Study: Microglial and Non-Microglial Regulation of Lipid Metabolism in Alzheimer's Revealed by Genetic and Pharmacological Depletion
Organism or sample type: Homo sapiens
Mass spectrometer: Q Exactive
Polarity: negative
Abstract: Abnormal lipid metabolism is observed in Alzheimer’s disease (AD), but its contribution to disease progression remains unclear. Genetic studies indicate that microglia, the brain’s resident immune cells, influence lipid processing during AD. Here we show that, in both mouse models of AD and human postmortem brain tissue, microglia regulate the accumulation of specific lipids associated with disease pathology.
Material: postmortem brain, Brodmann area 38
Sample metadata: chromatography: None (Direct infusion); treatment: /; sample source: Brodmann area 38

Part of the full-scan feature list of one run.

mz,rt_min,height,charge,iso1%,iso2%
866.584,3.28,1.7e5,-,-,-
913.573,3.28,1.6e5,1,51,-
915.488,3.28,1.5e5,1,42,-
748.470,3.28,1.5e5,-,-,-
709.937,3.28,1.5e5,-,-,-
926.925,3.28,1.4e5,-,-,-
916.647,3.28,1.3e5,-,-,-
794.525,3.28,1.3e5,1,42,-
797.526,3.28,1.3e5,-,-,-
726.365,3.28,1.3e5,1,43,-
892.611,3.28,1.3e5,-,-,-
784.542,3.28,1.2e5,1,44,-
720.853,3.28,1.1e5,-,-,-
575.439,3.28,1.1e5,1,51,-
898.500,3.28,1.1e5,-,-,-
800.537,3.28,1.1e5,-,-,-
802.532,3.28,1.0e5,-,-,-
860.934,3.28,1.0e5,-,-,-
941.796,3.28,1.0e5,-,-,-
938.824,3.28,9.4e4,-,-,-
918.826,3.28,9.3e4,-,-,-
982.834,3.28,9.2e4,-,-,-
825.924,3.28,8.9e4,-,-,-
594.374,3.28,8.9e4,2,48,-
673.475,3.28,8.9e4,-,-,-
975.913,3.28,8.8e4,-,-,-
880.488,3.28,8.5e4,-,-,-
763.503,3.28,8.4e4,-,-,-
925.917,3.28,8.4e4,2,68,-
842.583,3.28,8.3e4,3,163,-
715.468,3.28,8.2e4,-,-,-
686.851,3.28,8.2e4,-,-,-
756.376,3.28,8.0e4,-,-,-
916.844,3.28,7.9e4,-,-,-
805.495,3.28,7.8e4,-,-,-
917.531,3.28,7.4e4,-,-,-
919.629,3.28,7.2e4,-,-,-
628.538,3.28,7.1e4,-,-,-
824.537,3.29,3.9e5,1,53,-
794.540,3.29,3.8e5,-,-,-
814.554,3.29,3.2e5,1,48,-
832.506,3.29,3.1e5,1,75,-
818.526,3.29,2.7e5,-,-,-
808.542,3.29,2.7e5,1,57,15
816.569,3.29,2.3e5,-,-,-
557.058,3.29,1.5e5,-,-,-
748.981,3.29,1.5e5,-,-,-
850.516,3.29,1.5e5,1,61,-
861.541,3.29,1.4e5,1,80,-
882.521,3.29,1.3e5,-,-,-
775.928,3.29,1.3e5,-,-,-
681.437,3.29,1.2e5,-,-,-
995.550,3.29,1.2e5,1,50,-
806.489,3.29,1.1e5,-,-,-
892.922,3.29,1.1e5,-,-,-
992.915,3.29,1.1e5,-,-,-
626.945,3.29,1.1e5,-,-,-
979.556,3.29,1.1e5,-,-,-
859.517,3.29,9.6e4,-,-,-
822.521,3.29,9.4e4,1,65,-
759.933,3.29,9.4e4,1,74,-
942.918,3.29,9.2e4,-,-,-
932.641,3.29,8.4e4,-,-,-
758.526,3.29,8.3e4,-,-,-
769.495,3.29,8.1e4,-,-,-
776.553,3.29,7.9e4,-,-,-
749.526,3.29,7.6e4,-,-,-
970.930,3.29,7.5e4,-,-,-
816.526,3.29,7.2e4,-,-,-
903.634,3.30,8.1e4,-,-,-
609.944,3.33,2.3e5,-,-,-
559.948,3.33,2.1e5,-,-,-
592.943,3.33,2.0e5,-,-,-
692.936,3.33,1.8e5,-,-,-
659.941,3.33,1.7e5,-,-,-
792.929,3.33,1.4e5,-,-,-
875.921,3.33,1.0e5,-,-,-
826.932,3.33,1.0e5,-,-,-
726.939,3.33,1.0e5,-,-,-
834.556,3.33,8.7e4,-,-,-
558.950,3.33,7.7e4,-,-,-
659.544,3.33,7.6e4,-,-,-
606.374,3.33,7.1e4,-,-,-
715.320,3.33,6.9e4,-,-,-
576.948,3.34,1.7e5,-,-,-
608.947,3.34,1.0e5,-,-,-
958.912,3.34,9.4e4,-,-,-
578.269,3.34,8.6e4,-,-,-
809.930,3.34,7.8e4,-,-,-
808.923,3.34,7.3e4,-,-,-
675.934,3.35,1.0e5,-,-,-
903.634,3.42,7.2e4,-,-,-
775.928,3.49,1.3e5,-,-,-
693.439,3.49,8.1e4,-,-,-
728.004,3.49,7.8e4,-,-,-
889.619,3.50,2.3e5,-,-,-
724.981,3.50,2.1e5,-,-,-
882.522,3.50,1.3e5,-,-,-
892.922,3.50,1.3e5,-,-,-
762.500,3.50,1.0e5,-,-,-
